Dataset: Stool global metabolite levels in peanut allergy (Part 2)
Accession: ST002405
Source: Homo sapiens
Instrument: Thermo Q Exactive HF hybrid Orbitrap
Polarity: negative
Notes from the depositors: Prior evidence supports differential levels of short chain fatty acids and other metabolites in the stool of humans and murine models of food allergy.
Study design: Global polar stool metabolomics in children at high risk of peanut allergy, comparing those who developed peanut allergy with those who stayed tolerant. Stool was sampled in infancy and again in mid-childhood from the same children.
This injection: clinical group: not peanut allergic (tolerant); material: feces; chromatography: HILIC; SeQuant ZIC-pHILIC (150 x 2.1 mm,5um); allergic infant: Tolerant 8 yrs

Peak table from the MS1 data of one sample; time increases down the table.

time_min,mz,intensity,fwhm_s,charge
8.92,187.0356,9.1e4,18,-
8.92,206.0819,7.9e4,16,-
8.92,128.3952,7.5e4,16,-
8.92,135.0445,7.4e4,31,-
8.92,127.0393,6.7e4,19,-
8.92,151.0393,6.1e4,5,-
8.92,204.0295,5.8e4,17,-
8.92,130.0602,5.6e4,6,-
8.92,207.0080,5.2e4,8,-
8.94,101.0598,2.2e5,73,-
8.94,239.1137,7.3e4,17,-
8.94,162.0767,7.0e4,17,-
8.94,242.0516,7.0e4,24,-
8.97,112.9847,3.2e5,85,-
8.97,116.0930,1.7e5,4,-
8.97,145.0501,1.0e5,20,-
8.97,301.1043,6.0e4,27,-
8.99,204.0876,9.8e4,14,-
8.99,294.0651,6.2e4,15,-
9.01,179.0345,9.5e4,27,-
9.01,151.0394,6.3e4,62,-
9.04,202.0717,2.3e5,22,-
9.04,316.0883,8.0e4,19,-
9.04,143.0708,6.2e4,17,-
9.04,229.0715,4.6e4,21,-
9.07,123.9012,6.9e4,24,-
9.07,228.0543,6.8e4,10,-
9.07,108.0494,6.1e4,15,-
9.07,132.0293,6.1e4,11,-
9.07,181.0170,5.7e4,12,-
9.07,172.0246,5.2e4,12,-
9.07,345.0808,4.5e4,20,-
9.09,175.0606,2.2e5,15,-
9.09,386.0939,1.3e5,24,-
9.09,178.0435,1.3e5,9,-
9.09,131.0706,7.1e4,17,-
9.09,145.0500,6.9e4,19,-
9.09,143.0344,6.4e4,30,-
9.09,185.0119,5.3e4,13,-
9.09,117.0509,4.6e4,12,-
9.09,128.0347,4.6e4,24,-
9.11,91.0390,1.3e5,50,-
9.11,103.0391,9.7e4,15,-
9.11,242.0666,8.6e4,9,-
9.11,237.0877,6.8e4,16,-
9.11,116.1160,5.2e4,16,-
9.11,126.0164,5.1e4,10,-
9.11,185.0814,4.7e4,22,-
9.11,174.0618,4.7e4,16,-
9.15,601.2345,1.1e5,14,-
9.15,96.9688,9.6e4,30,-
9.15,147.0293,8.9e4,12,-
9.15,100.0395,5.3e4,8,-
9.15,204.0510,4.8e4,29,-
9.17,244.0937,2.1e5,17,1
9.17,104.9984,1.7e5,13,-
9.17,259.0722,1.6e5,14,-
9.17,215.0921,1.5e5,23,-
9.17,219.0314,1.4e5,13,-
9.17,165.0187,1.3e5,22,-
9.17,261.0615,1.2e5,19,-
9.17,117.0679,1.2e5,13,-
9.17,216.1428,7.9e4,13,-
9.17,110.0239,6.8e4,15,-
9.17,282.0843,6.6e4,17,-
9.17,355.1243,5.9e4,26,-
9.17,415.1455,5.8e4,20,-
9.17,277.1291,5.8e4,16,-
9.17,285.0364,5.6e4,16,-
9.19,324.1017,2.0e5,22,-
9.19,299.0996,1.5e5,19,-
9.19,90.9703,1.3e5,66,-
9.19,129.0550,8.7e4,20,-
9.19,115.7744,8.5e4,8,-
9.19,116.3681,8.1e4,13,-
9.19,501.1458,7.1e4,26,-
9.19,128.0344,6.7e4,8,-
9.19,266.1243,6.1e4,10,-
9.19,133.0862,6.1e4,14,-
9.19,391.1359,5.1e4,5,-
9.19,218.0352,4.5e4,7,-
9.19,94.9962,4.4e4,57,-
9.21,159.1014,2.6e5,10,-
9.21,277.0565,1.8e5,19,-
9.21,171.0294,1.5e5,14,-
9.21,263.0579,1.5e5,16,-
9.21,155.0013,1.1e5,16,-
9.21,347.1097,6.2e4,8,-
9.21,129.0605,6.0e4,14,-
9.21,197.0451,5.9e4,16,-
9.21,342.1194,4.9e4,7,-
9.21,511.1777,4.8e4,13,-
9.21,303.0722,4.6e4,24,-
9.23,259.1299,2.5e5,25,-
9.23,173.0563,1.8e5,14,-
9.23,88.0393,1.8e5,18,-
9.23,263.0772,1.5e5,46,-
9.23,131.0455,1.5e5,13,-
9.23,125.0350,1.1e5,9,-
9.23,321.0827,1.1e5,37,-
9.23,302.0550,9.9e4,17,-
9.23,117.0680,8.5e4,10,-
9.23,216.0510,6.9e4,27,-
9.23,117.0549,6.0e4,15,-
9.23,176.9968,5.9e4,24,-
9.23,240.0877,5.7e4,10,-
9.23,179.0442,5.5e4,8,-
9.23,98.0237,4.7e4,19,-
9.23,357.1040,4.6e4,22,-
9.23,93.0177,4.5e4,11,-
9.26,159.0300,2.6e5,14,-
9.26,104.9991,1.2e5,8,-
9.26,129.0185,5.6e4,14,-
9.26,117.0183,5.0e4,9,-
9.26,222.0979,4.8e4,16,-
9.26,157.0613,4.7e4,12,-
9.26,293.0687,4.6e4,19,-
9.26,233.0776,4.6e4,6,-
9.26,327.0934,4.5e4,10,-
9.28,159.0287,3.0e5,9,-
9.28,401.1663,2.4e5,15,-
9.28,344.0984,1.5e5,14,-
9.28,218.0665,1.4e5,18,-
9.28,290.1243,1.3e5,15,-
9.28,495.1838,1.0e5,12,-
9.28,171.0405,9.7e4,6,-
9.28,347.0914,7.9e4,16,-
9.28,80.0107,7.7e4,13,-
9.28,176.9981,6.8e4,15,-
9.28,347.0985,5.4e4,22,-
9.28,258.1096,4.8e4,14,-
9.30,121.0287,1.6e5,21,-
9.30,398.1304,1.5e5,14,1
9.30,228.0874,1.1e5,27,-
9.30,186.0891,7.3e4,11,-
9.30,365.1352,6.7e4,18,-
9.30,95.9791,6.6e4,26,-
9.30,307.1034,6.2e4,44,-
9.30,76.9689,5.7e4,11,-
9.30,103.0393,5.6e4,7,-
9.30,227.0555,5.3e4,20,-
9.33,87.0076,3.2e5,23,-
9.33,115.0755,2.9e5,11,-
9.33,166.0538,2.3e5,27,-
9.33,275.0773,2.1e5,20,1
9.33,101.0234,1.4e5,14,-
9.33,277.0862,1.3e5,14,-
9.33,132.0659,1.0e5,15,-
9.33,125.0349,8.4e4,16,-
9.33,373.1866,8.3e4,14,-
9.33,177.0825,7.3e4,17,-
9.33,201.1241,7.2e4,10,-
9.33,103.9980,5.7e4,11,-
9.33,212.0410,5.5e4,29,-
9.33,346.1143,5.5e4,14,-
9.33,246.0618,5.4e4,15,-
9.33,259.1187,5.3e4,23,-
9.33,143.0707,5.2e4,11,-
9.33,165.0551,5.0e4,17,-
9.33,210.0769,4.9e4,10,-
9.33,123.7230,4.7e4,14,-
9.33,93.0003,4.5e4,38,-
9.35,159.1021,2.8e5,5,-
9.35,147.0292,1.5e5,17,-
9.35,180.0772,1.3e5,11,-
9.35,262.0932,1.0e5,26,-
9.35,272.0774,9.7e4,19,-
9.35,295.1033,8.6e4,77,-
9.35,265.0934,7.8e4,27,-
9.35,216.0987,7.6e4,19,-
9.35,123.9012,6.9e4,11,-
9.35,242.1030,5.9e4,11,-
9.35,271.0937,5.4e4,8,-
9.35,234.0621,5.3e4,5,-
9.37,179.0985,1.4e5,7,-
9.37,171.0295,8.0e4,7,-
9.37,453.1994,5.1e4,13,-
9.39,120.0689,1.9e5,13,-
9.39,165.0764,8.6e4,6,-
9.39,186.0766,6.8e4,16,-
9.42,115.0757,2.9e5,27,-
9.42,274.1296,1.6e5,13,-
9.42,179.0133,1.5e5,12,-
9.42,116.0938,1.3e5,7,-
9.42,128.0346,1.1e5,14,-
9.42,173.0450,8.5e4,23,-
9.42,145.0499,7.1e4,27,-
9.42,259.0822,6.3e4,31,-
9.42,243.0981,6.0e4,23,-
9.42,96.9764,5.9e4,20,-
9.42,146.0816,5.5e4,18,-
9.42,131.0706,5.5e4,16,-
9.42,359.1197,4.9e4,13,-
9.45,114.0773,2.6e5,14,-
9.45,325.1140,2.0e5,44,-
9.45,400.1457,1.5e5,29,-
9.45,167.9968,1.5e5,13,-
9.45,143.0343,9.3e4,18,-
9.45,154.0615,8.3e4,19,-
9.45,175.0243,7.6e4,16,-
9.45,431.1404,7.2e4,22,-
9.45,329.1099,5.8e4,19,-
9.45,327.0720,4.7e4,15,-
9.45,230.1029,4.6e4,6,-
9.47,171.0407,3.1e5,16,-
9.47,337.0947,3.1e5,18,1
9.47,114.0327,2.4e5,19,-
9.47,120.0690,1.6e5,7,-
9.47,156.0772,1.5e5,15,-
9.47,207.0328,1.3e5,12,-
9.47,239.0770,1.2e5,18,-
9.47,119.0341,1.1e5,13,-
9.47,203.0921,1.0e5,16,-
9.47,306.1196,8.4e4,37,-
9.47,121.5590,7.2e4,15,-
9.47,264.1089,7.2e4,21,-
9.47,336.0985,7.0e4,15,-
9.47,314.0730,4.5e4,20,-
9.49,217.1190,9.3e4,16,-
9.49,117.0548,6.3e4,10,-
9.49,111.0443,5.7e4,25,-
9.49,96.9765,5.6e4,28,-
9.49,163.0393,4.9e4,7,-
9.51,114.0766,1.7e5,18,-
9.51,503.1618,1.2e5,16,-
9.51,184.0606,8.9e4,32,-
9.51,205.0828,8.1e4,14,-
9.51,235.0282,6.0e4,14,-
9.51,229.1189,6.0e4,14,-
9.51,504.1730,5.9e4,12,-
9.51,142.0503,5.7e4,17,-
9.51,127.0393,5.4e4,21,-
9.51,90.0267,5.3e4,32,-
9.51,157.0501,5.0e4,15,-
9.51,287.0885,4.8e4,19,-
9.54,250.0932,2.7e5,16,-
9.54,170.9964,2.4e5,15,-
9.54,383.1224,2.3e5,10,1
9.54,171.0770,1.7e5,41,-
9.54,154.0140,1.5e5,21,-
9.54,330.1193,1.3e5,16,-
9.54,257.0778,1.3e5,14,-
9.54,175.0719,1.2e5,30,-
9.54,339.1102,1.0e5,14,-
9.54,174.1132,1.0e5,12,-
9.54,200.0673,9.6e4,14,-
9.54,107.5392,8.5e4,10,-
9.54,205.0350,8.4e4,42,-
9.54,316.1149,7.2e4,18,-
9.54,285.1093,7.0e4,15,-
9.54,226.0719,5.4e4,8,-
9.54,364.1249,5.3e4,14,-
9.54,117.0185,5.2e4,16,-
9.54,198.0768,5.1e4,16,-
9.54,323.0616,4.7e4,15,-
9.54,781.2976,4.7e4,10,-
9.57,220.0823,2.4e5,30,1
9.57,361.1406,1.5e5,11,-
9.57,433.1562,9.3e4,15,-
9.57,205.0823,9.1e4,22,-
9.57,201.0876,9.0e4,13,-
9.57,181.0633,8.0e4,18,-
9.57,309.0221,7.6e4,19,-
9.57,401.1564,7.4e4,16,-
9.57,131.0707,7.1e4,11,-
9.57,283.0937,4.9e4,32,-
9.57,151.0256,4.6e4,12,-
9.57,159.0407,4.4e4,16,-
9.59,316.0883,1.4e5,15,-
9.59,129.0548,1.1e5,8,-
9.59,96.9685,7.6e4,14,-
9.59,223.0723,6.7e4,12,-
9.59,434.1667,6.1e4,10,-
9.59,259.0937,6.0e4,16,-
9.59,332.1462,5.6e4,31,-
9.59,270.0984,5.1e4,19,-
9.59,260.1137,4.9e4,14,-
9.62,180.0230,3.1e5,12,1
9.62,101.0598,2.0e5,16,-
9.62,121.0287,1.8e5,16,-
9.62,321.0649,1.1e5,16,-
9.62,131.0899,1.1e5,18,-
9.62,125.0349,7.4e4,17,-
9.62,203.0513,6.4e4,19,-
9.62,240.0878,5.2e4,12,-
9.62,203.0556,4.7e4,15,-
9.65,180.1105,3.2e5,12,1
9.65,309.0827,2.2e5,25,-
9.65,111.0191,2.1e5,18,-
9.65,246.0441,1.5e5,22,1
9.65,239.1035,1.3e5,14,-
9.65,182.0700,1.1e5,16,-
9.65,278.1245,8.0e4,12,-
9.65,261.1093,8.0e4,15,-
9.65,349.1071,7.3e4,13,-
9.65,257.1141,6.9e4,18,-
9.65,253.1191,6.7e4,18,-
9.65,217.1081,6.3e4,13,-
9.65,95.9792,6.2e4,24,-
9.65,163.0395,5.8e4,7,-
9.65,117.0549,5.3e4,29,-
9.65,201.0403,4.4e4,12,-
9.67,238.0719,1.2e5,20,-
9.67,308.0987,1.1e5,13,-
9.67,258.0619,1.1e5,16,-
9.67,458.1165,8.0e4,9,-
9.67,370.0775,6.2e4,12,-
9.67,203.0668,6.0e4,14,-
9.67,407.1672,5.8e4,22,-
9.67,491.1268,5.6e4,15,-
9.67,227.0559,5.6e4,17,-
9.67,261.0616,5.4e4,15,-
9.67,72.9920,5.1e4,58,-
9.67,160.0282,5.0e4,9,-
9.67,103.9980,4.9e4,20,-
9.67,342.0690,4.4e4,13,-
9.69,433.1140,2.1e5,18,1
9.69,233.0664,1.5e5,59,-
9.69,86.0362,1.3e5,11,-
9.69,196.0723,8.2e4,15,-
9.69,302.1358,6.3e4,25,-
9.69,102.0551,5.1e4,19,-
9.69,144.0295,5.1e4,14,-
9.69,389.0952,4.9e4,12,-
9.71,189.0026,2.4e5,13,-
9.71,230.0164,1.4e5,12,-
9.71,387.1409,1.1e5,17,-
9.71,274.0933,1.0e5,15,-
9.71,369.2033,1.0e5,12,-
9.71,385.0746,8.6e4,10,-
9.71,212.0559,8.0e4,31,-
9.71,167.0576,7.3e4,9,-
9.71,133.0863,7.2e4,25,-
9.71,236.0771,7.0e4,12,-
9.71,303.0582,6.8e4,9,-
9.71,116.0485,6.0e4,10,-
9.71,92.0205,5.9e4,39,-
9.71,377.0879,5.0e4,12,-
9.71,231.0872,4.8e4,42,-
9.71,421.1213,4.8e4,13,-
9.71,315.1198,4.6e4,20,-
9.74,168.0177,3.0e5,13,-
9.74,143.1071,2.6e5,105,-
9.74,159.0293,1.8e5,12,-
9.74,85.0283,1.1e5,13,-
9.74,132.0659,1.1e5,18,-
9.74,388.1106,9.0e4,13,-
9.74,336.0462,6.3e4,12,-
9.74,215.0669,5.6e4,13,-
9.74,98.0237,4.6e4,6,-
9.77,345.0685,2.8e5,13,1
9.77,245.0666,1.3e5,21,-
9.77,251.0031,1.2e5,13,-
9.77,171.1385,1.2e5,59,-
9.77,233.1028,9.9e4,15,-
9.77,182.0315,9.4e4,16,-
9.77,276.1089,6.7e4,36,-
9.77,291.0723,5.6e4,32,-
9.77,357.0315,5.5e4,12,-
9.79,166.9819,3.2e5,12,-
9.79,188.1287,2.8e5,16,1
9.79,174.0404,2.2e5,28,-
9.79,115.0756,1.8e5,25,-
9.79,301.1042,1.5e5,16,-
9.79,158.0817,8.8e4,16,-
9.79,95.9791,7.4e4,29,-
9.79,161.0561,5.9e4,15,-
9.79,118.0501,5.1e4,15,-
9.79,257.0665,4.9e4,49,-
9.79,100.0396,4.8e4,26,-
9.82,231.1347,2.3e5,15,1
9.82,101.0599,1.9e5,13,-
9.82,398.1305,1.3e5,13,-
9.82,195.0505,1.2e5,18,-
9.82,119.0341,1.1e5,32,-
9.82,117.0743,9.7e4,19,-
9.82,131.0899,8.8e4,11,-
9.82,333.0687,8.6e4,12,-
9.82,243.0984,7.2e4,18,-
9.82,244.0825,7.0e4,33,-
9.82,131.0707,6.8e4,34,-
9.82,258.1823,6.8e4,22,-
9.84,221.0453,2.9e5,13,1
9.84,171.0657,9.4e4,23,-
9.84,144.0296,6.8e4,15,-
9.84,115.0392,6.6e4,28,-
9.84,147.0292,5.6e4,13,-
9.84,471.1478,5.6e4,12,-
9.84,279.1086,4.7e4,39,-
9.87,121.0287,1.3e5,6,-
9.87,239.0557,6.4e4,15,-
9.87,103.9979,4.4e4,18,-
9.89,399.1508,2.6e5,39,-
9.89,158.0454,2.3e5,13,-
9.89,191.1028,2.1e5,14,-
9.89,369.1038,1.1e5,15,-
9.89,308.1142,1.1e5,13,-
9.89,148.0432,8.9e4,40,-
9.89,91.0389,8.7e4,6,-
9.89,145.0501,6.9e4,10,-
